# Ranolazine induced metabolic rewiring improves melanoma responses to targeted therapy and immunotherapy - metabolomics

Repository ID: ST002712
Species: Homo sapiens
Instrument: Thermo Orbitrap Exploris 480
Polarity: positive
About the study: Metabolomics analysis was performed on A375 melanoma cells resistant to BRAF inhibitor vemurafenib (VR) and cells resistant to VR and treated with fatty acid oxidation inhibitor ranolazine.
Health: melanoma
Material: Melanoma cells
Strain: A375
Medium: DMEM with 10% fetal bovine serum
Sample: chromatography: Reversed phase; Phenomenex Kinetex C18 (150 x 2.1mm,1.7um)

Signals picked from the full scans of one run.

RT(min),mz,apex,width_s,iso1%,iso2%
0.77,229.907,3.8e5,5,-,-
0.77,158.045,3.6e5,2,-,-
0.77,123.055,3.6e5,5,-,-
0.77,305.098,3.4e5,4,17,-
0.77,180.069,2.9e5,1,-,-
0.77,144.138,2.6e5,83,-,-
0.77,188.035,1.9e5,2,-,-
0.77,239.149,1.3e5,5,-,-
0.77,172.170,1.2e5,79,-,-
0.77,120.011,7.4e4,2,-,-
0.77,304.066,7.2e4,2,-,-
0.77,317.996,6.1e4,2,-,-
0.77,147.044,6.1e4,2,-,-
0.77,219.174,4.9e4,5,-,-
0.77,143.082,5.3e5,81,-,-
0.77,242.100,2.7e5,3,-,-
0.77,236.998,2.4e5,2,-,-
0.77,220.019,2.2e5,2,-,-
0.77,270.279,1.9e5,82,-,-
0.77,160.116,1.6e5,75,-,-
0.77,231.904,1.3e5,5,-,-
0.77,174.957,9.8e4,8,-,-
0.77,186.185,8.5e4,7,-,-
0.77,285.298,8.0e4,50,-,-
0.77,313.889,7.4e4,4,-,-
0.77,339.978,6.2e4,1,-,-
0.77,464.018,6.2e4,2,-,-
0.78,208.982,1.7e5,10,-,-
0.78,242.248,1.3e5,80,-,-
0.78,164.084,8.4e4,76,-,-
0.78,213.983,4.8e4,5,-,-
0.78,149.940,1.4e5,6,-,-
0.78,130.123,6.5e4,12,-,-
0.78,222.889,6.4e4,2,-,-
0.79,133.927,1.3e5,6,-,-
0.79,344.059,6.5e5,3,13,-
0.79,441.189,1.5e5,7,-,-
0.79,110.522,1.1e5,2,-,-
0.79,366.041,1.1e5,2,-,-
0.79,98.060,6.7e4,43,-,-
0.80,99.512,6.0e5,1,-,-
0.80,327.080,2.5e5,3,-,-
0.80,190.071,1.7e5,4,-,-
0.80,212.053,1.6e5,3,-,-
0.80,146.165,1.5e5,2,-,-
0.80,170.961,9.4e4,5,-,-
0.80,234.957,6.3e5,6,-,-
0.80,127.979,3.5e5,4,-,-
0.80,211.941,2.1e5,9,-,-
0.80,177.958,2.0e5,6,-,-
0.80,218.984,1.5e5,7,-,-
0.80,126.987,1.3e5,4,-,-
0.80,117.102,1.2e5,11,-,-
0.80,157.013,1.2e5,82,-,-
0.80,145.990,1.1e5,4,-,-
0.80,261.491,7.8e4,5,-,-
0.80,138.495,7.8e4,6,-,-
0.80,97.534,7.8e4,6,-,-
0.80,203.007,7.7e4,4,-,-
0.80,193.930,8.2e5,10,-,-
0.80,74.060,4.9e5,7,-,-
0.80,105.520,2.9e5,5,-,-
0.80,168.983,1.2e5,5,-,-
0.80,195.968,1.1e5,10,-,-
0.80,117.982,1.1e5,6,-,-
0.80,224.948,1.0e5,6,-,-
0.80,191.935,6.3e4,8,-,-
0.80,119.001,6.2e4,7,-,-
0.80,85.076,6.2e4,43,-,-
0.80,238.952,5.9e4,7,-,-
0.80,134.107,4.8e4,2,-,-
0.81,450.019,1.6e5,5,-,-
0.81,134.039,1.5e5,4,-,-
0.81,169.006,1.1e5,4,-,-
0.81,227.410,1.0e5,3,-,-
0.81,384.967,6.7e4,3,-,-
0.81,199.990,6.3e4,4,-,-
0.81,76.076,5.9e4,5,-,-
0.81,189.980,4.8e4,13,-,-
0.81,111.020,8.8e5,24,-,-
0.81,362.985,2.7e5,4,-,-
0.81,236.957,1.5e5,5,-,-
0.81,589.045,9.7e4,3,-,-
0.81,140.996,7.0e4,7,-,-
0.81,183.987,6.5e4,5,-,-
0.81,435.949,5.8e4,4,-,-
0.81,652.053,5.0e4,3,-,-
0.82,428.037,5.2e5,9,-,-
0.82,608.089,2.5e5,2,-,-
0.82,630.071,1.6e5,2,-,-
0.82,322.993,2.8e5,10,-,-
0.82,106.520,5.2e4,7,-,-
0.83,99.512,9.6e5,2,-,-
0.83,90.507,4.2e5,13,-,-
0.83,100.510,4.0e5,59,-,-
0.83,182.029,2.3e5,7,-,-
0.83,74.096,1.9e5,5,-,-
0.83,341.003,1.9e5,9,-,-
0.83,104.071,8.6e4,78,-,-
0.83,98.014,7.5e4,7,-,-
0.83,113.017,5.2e4,12,-,-
0.84,307.083,1.1e5,3,-,-
0.84,89.008,9.6e4,6,-,-
0.84,459.988,6.7e4,3,-,-
0.84,190.988,6.1e4,10,-,-
0.84,217.191,5.4e4,9,-,-
0.84,137.988,5.4e4,14,-,-
0.84,222.113,5.3e4,10,-,-
0.84,149.003,4.8e4,4,-,-
0.84,239.936,4.8e4,8,-,-
0.84,110.522,1.7e5,1,-,-
0.84,309.089,1.0e5,2,-,-
0.84,186.993,9.2e4,16,-,-
0.84,100.014,7.8e4,26,-,-
0.84,179.048,7.8e4,2,-,-
0.84,374.043,5.3e4,3,-,-
0.85,172.977,8.1e5,14,-,-
0.85,166.053,4.3e5,2,-,-
0.85,261.995,7.6e4,7,-,-
0.85,142.966,5.0e4,12,-,-
0.86,170.982,5.5e4,12,-,-
0.86,243.159,4.9e4,62,-,-
0.86,99.512,8.9e5,2,-,-
0.86,287.980,8.7e4,4,-,-
0.86,111.522,8.4e4,8,-,-
0.86,227.011,6.9e4,4,-,-
0.86,171.102,6.5e4,9,-,-
0.87,110.522,1.8e5,2,-,-
0.87,333.570,9.2e4,8,-,-
0.87,136.062,7.7e4,61,-,-
0.87,214.004,4.9e4,11,-,-
0.87,129.018,4.9e4,14,-,-
0.88,157.086,6.6e4,8,-,-
0.88,582.909,6.6e4,21,-,-
0.89,133.099,5.4e4,5,-,-
0.90,168.013,1.2e5,12,-,-
0.90,100.011,7.6e4,66,-,-
0.91,183.988,9.6e4,7,-,-
0.91,88.023,5.2e4,6,-,-
0.92,157.086,6.7e4,2,-,-
0.92,224.128,5.3e4,13,-,-
0.92,128.951,5.1e4,58,-,-
0.93,322.077,5.2e5,9,-,-
0.93,165.055,3.5e5,6,-,-
0.93,132.105,7.6e4,5,-,-
0.94,110.522,1.9e5,7,-,-
0.94,111.522,7.2e4,2,-,-
0.94,157.086,5.8e4,2,-,-
0.95,113.029,6.2e4,15,-,-
0.95,313.274,9.5e4,58,-,-
0.95,171.101,6.5e4,1,-,-
0.96,323.080,6.8e4,9,-,-
0.96,142.960,4.8e4,12,-,-
0.97,209.015,9.0e4,6,-,-
0.97,88.023,4.8e4,8,-,-
0.97,99.512,8.8e5,3,-,-
0.97,173.128,1.5e5,73,-,-
0.98,171.102,6.5e4,2,-,-
0.98,157.084,5.9e4,7,-,-
0.98,305.098,1.9e5,9,-,-
0.98,359.316,1.1e5,56,-,-
0.99,369.352,8.3e4,39,-,-
1.00,126.972,9.7e4,53,-,-
1.00,332.288,6.5e4,26,-,-
1.00,403.215,5.3e4,28,-,-
1.01,159.102,6.1e4,31,-,-
1.01,208.131,6.3e4,24,-,-
1.02,120.089,9.5e4,55,-,-
1.02,171.101,5.7e4,2,-,-
1.02,90.507,3.9e5,3,-,-
1.02,113.528,1.0e5,13,-,-
1.02,157.122,8.9e4,75,-,-
1.02,89.509,5.9e4,6,-,-
1.03,99.512,8.7e5,1,-,-
1.03,141.055,5.4e4,19,-,-
1.03,74.531,4.8e4,3,-,-
1.05,153.998,7.8e4,14,-,-
1.05,98.015,6.5e4,10,-,-
1.06,99.512,8.9e5,2,-,-
1.06,218.139,2.3e5,4,-,-
1.06,82.022,1.0e5,46,-,-
1.06,445.120,8.8e4,62,-,-
1.06,77.999,4.3e5,59,-,-
1.06,171.102,6.8e4,2,-,-
1.06,113.029,6.7e4,5,-,-
1.06,96.553,6.4e4,9,-,-
1.07,99.512,8.2e5,3,-,-
1.07,83.039,5.4e4,11,-,-
1.09,403.219,5.2e4,2,-,-
1.09,171.102,5.0e4,2,-,-
1.09,188.000,7.6e4,48,-,-
1.10,227.409,1.0e5,8,-,-
1.10,87.092,1.2e5,64,-,-
1.10,255.196,5.5e4,72,-,-
1.11,99.512,8.6e5,1,-,-
1.11,173.078,2.0e5,15,-,-
1.11,162.058,1.2e5,11,-,-
1.11,92.522,6.8e4,10,-,-
1.11,99.014,4.9e5,63,-,-
1.11,157.086,6.7e4,9,-,-
1.12,104.542,2.2e5,52,-,-
1.12,171.101,7.1e4,1,-,-
1.12,101.509,5.7e4,46,-,-
1.13,90.009,4.8e5,65,-,-
1.13,90.007,1.9e5,61,-,-
1.13,167.013,1.6e5,56,-,-
1.13,185.117,5.2e4,7,-,-
1.14,118.528,4.3e5,73,-,-
1.14,101.071,6.3e4,61,-,-
1.14,301.474,1.5e5,44,-,-
1.14,157.086,6.8e4,2,-,-
1.15,112.528,6.6e5,64,-,-
1.16,99.512,8.1e5,3,-,-
1.16,97.515,4.7e5,64,-,-
1.16,90.507,4.4e5,6,-,-
1.16,68.993,3.1e5,63,-,-
1.16,157.085,5.9e4,2,-,-
1.16,171.101,5.9e4,3,-,-
1.16,111.520,5.7e4,15,-,-
1.16,98.015,7.1e4,4,-,-
1.17,99.512,7.2e5,1,-,-
1.17,171.102,6.3e4,2,-,-
1.17,94.045,2.7e5,42,-,-
1.17,157.086,7.0e4,2,-,-
1.18,102.034,6.8e5,53,-,-
1.18,91.028,1.4e5,36,-,-
1.18,111.522,8.3e4,12,-,-
1.18,103.050,6.3e4,60,-,-
1.18,154.086,5.0e4,20,-,-
1.18,251.201,5.0e4,38,-,-
1.18,99.512,7.9e5,3,-,-
1.18,116.524,5.7e4,36,-,-
1.19,119.528,6.5e4,48,-,-
1.19,113.017,5.4e4,15,-,-
1.19,321.987,5.3e4,43,-,-
1.20,253.216,1.0e5,78,-,-
1.20,90.005,8.4e4,61,-,-
1.20,178.086,5.7e4,34,-,-
1.20,114.964,5.3e4,26,-,-
1.20,185.092,5.2e4,5,-,-
1.21,227.409,1.1e5,12,-,-
1.21,157.086,6.7e4,3,-,-
1.21,73.532,3.1e5,57,-,-
1.21,171.101,6.7e4,1,-,-
1.22,99.512,8.3e5,2,-,-
1.22,157.097,1.8e5,79,-,-
1.22,185.117,5.1e4,2,-,-
1.23,113.029,7.2e4,7,-,-
1.23,126.055,4.9e4,59,-,-
1.23,123.040,4.9e4,41,-,-
1.24,171.101,5.8e4,1,-,-
1.24,98.015,5.7e4,12,-,-
1.24,142.086,6.2e4,71,-,-
1.24,279.159,5.7e4,64,-,-
1.25,173.030,6.3e4,41,-,-
1.25,71.029,6.0e4,47,-,-
1.25,125.986,3.7e5,56,-,-
1.25,241.216,1.0e5,69,-,-
1.25,113.029,5.9e4,4,-,-
1.25,111.522,6.5e4,3,-,-
1.26,82.537,6.5e5,58,-,-
1.26,105.016,5.8e4,13,-,-
1.26,99.034,5.1e4,13,-,-
1.26,88.509,4.6e5,65,-,-
1.26,74.531,5.7e4,32,-,-
1.27,145.035,1.2e5,51,-,-
1.28,99.011,9.1e4,37,-,-
1.28,117.066,8.3e4,62,-,-
1.28,111.039,6.9e4,10,-,-
1.29,154.967,9.3e4,52,-,-
1.29,73.065,8.8e4,40,-,-
1.30,99.512,8.6e5,2,-,-
1.30,267.268,8.0e4,72,-,-
1.30,171.101,5.3e4,1,-,-
1.30,130.967,1.2e5,45,-,-
1.30,151.035,1.2e5,56,-,-
1.30,83.536,9.3e4,54,-,-
1.30,111.522,5.8e4,5,-,-
1.31,331.284,2.6e5,63,-,-
1.31,102.536,7.1e4,12,-,-
1.31,87.044,6.8e4,55,-,-
1.31,139.003,5.7e4,71,-,-
1.31,89.509,5.2e4,2,-,-
1.32,371.101,7.6e4,2,-,-
1.32,90.507,3.7e5,11,-,-
1.32,88.023,4.9e4,9,-,-
1.33,99.512,8.6e5,2,-,-
1.33,283.263,3.5e5,78,-,-
1.33,101.060,9.9e4,71,-,-
1.33,171.101,7.0e4,2,-,-
1.33,195.138,4.9e4,61,-,-
1.33,265.253,7.6e4,72,-,-
1.33,159.006,5.6e4,36,-,-
1.33,157.086,5.6e4,2,-,-
1.33,85.065,5.5e4,61,-,-
1.34,99.512,7.8e5,1,-,-
1.34,99.012,1.8e5,52,-,-
1.34,89.505,5.9e4,4,-,-
1.34,213.185,6.7e4,66,-,-
1.35,75.055,1.1e5,65,-,-
1.35,157.086,6.4e4,2,-,-
1.35,171.101,5.5e4,2,-,-
1.36,185.117,5.6e4,18,-,-
1.36,127.039,1.7e5,72,-,-
1.36,239.237,6.1e4,53,-,-
1.37,143.997,7.2e4,47,-,-
1.37,145.097,1.4e5,73,-,-
1.38,297.082,9.1e5,50,-,-
1.38,299.062,2.1e5,49,-,-
1.38,281.051,9.0e4,49,-,-
1.38,289.966,8.0e4,25,-,-
1.38,139.982,7.8e4,32,-,-
1.38,100.039,7.2e4,67,-,-
1.38,155.082,6.4e4,73,-,-
1.38,299.079,1.3e5,46,-,-
1.38,221.154,9.0e4,56,-,-
1.38,132.004,8.5e4,52,-,-
1.38,69.070,7.7e4,44,-,-
1.39,99.512,8.3e5,4,-,-
1.39,88.023,5.2e4,7,-,-
1.39,115.050,4.8e4,52,-,-
1.39,114.526,5.2e4,3,-,-
1.39,224.063,5.2e4,51,-,-
1.39,87.081,2.7e5,50,-,-
1.39,111.530,5.6e4,29,-,-
1.40,70.013,6.3e5,52,-,-
1.40,83.038,7.9e4,45,-,-
1.40,99.512,8.7e5,4,-,-
1.40,79.018,5.2e5,49,-,-
1.40,223.064,2.9e5,49,-,-
1.40,135.081,1.1e5,53,-,-
1.40,227.409,1.1e5,9,-,-
1.40,132.121,9.5e4,54,-,-
1.40,150.014,8.6e4,46,-,-
1.40,236.939,6.4e4,32,-,-
1.40,149.060,5.7e4,11,-,-
1.41,519.139,9.2e4,56,-,-
1.41,120.081,7.1e5,24,-,-
1.41,93.034,7.7e4,13,-,-
1.42,119.086,8.2e5,72,-,-
1.42,113.029,7.2e4,12,-,-
1.42,157.086,5.9e4,4,-,-
1.42,143.959,5.6e4,58,-,-
1.43,131.082,8.3e4,50,-,-
1.43,121.084,6.1e4,22,-,-
1.43,90.507,3.4e5,5,-,-
1.43,111.522,5.8e4,5,-,-
1.44,198.001,6.5e4,35,-,-
1.45,110.542,1.3e5,46,-,-
1.45,185.154,7.6e4,60,-,-
1.45,157.086,6.4e4,6,-,-
1.45,90.028,5.4e4,15,-,-
1.46,74.032,5.5e4,5,-,-
1.46,121.065,7.1e5,57,-,-
1.46,87.004,3.8e5,55,-,-
1.46,162.998,1.1e5,35,-,-
1.47,98.015,6.7e4,9,-,-
1.47,99.044,1.2e5,57,-,-
1.47,124.039,1.0e5,65,-,-
1.47,128.071,8.3e4,76,-,-
1.47,169.134,6.7e4,38,-,-
1.48,115.087,4.0e5,76,-,-
1.48,156.066,5.4e4,24,-,-
1.48,99.531,1.9e5,45,-,-
1.48,111.521,5.2e4,3,-,-
1.48,90.507,3.5e5,3,-,-
1.48,282.910,5.3e4,51,-,-
1.48,187.096,4.9e4,58,-,-
1.49,207.985,9.1e4,32,-,-
1.49,97.969,4.9e4,25,-,-
1.49,158.003,1.1e6,50,-,-
1.49,171.101,5.9e4,2,-,-
1.50,143.040,2.0e5,52,-,-
1.50,456.168,7.6e4,52,-,-
1.50,208.131,5.4e4,28,-,-
1.50,122.068,7.7e4,21,-,-
1.50,298.086,5.8e4,43,-,-
1.51,84.028,5.6e4,19,-,-
1.52,101.096,1.4e5,51,-,-
1.52,127.075,1.2e5,77,-,-
1.52,172.018,9.7e4,28,-,-
1.52,403.219,5.0e4,8,-,-
1.52,237.221,7.2e4,69,-,-
1.53,117.055,5.5e4,32,-,-
1.53,76.039,6.9e5,75,-,-
1.53,176.013,1.5e5,44,-,-
1.53,171.102,9.2e4,2,-,-
1.53,269.284,5.8e4,49,-,-
1.54,130.008,2.4e5,50,-,-
1.54,120.024,1.0e5,48,-,-
1.54,190.993,5.1e4,37,-,-
1.54,99.512,8.4e5,2,-,-
1.54,159.969,4.5e5,57,-,-
1.54,111.522,6.0e4,5,-,-
1.55,298.082,1.6e5,49,-,-
1.55,103.039,7.4e4,52,-,-
1.55,88.023,5.0e4,7,-,-
1.56,131.974,2.6e5,66,-,-
1.56,113.030,7.0e4,5,-,-
1.56,114.972,5.7e4,50,-,-
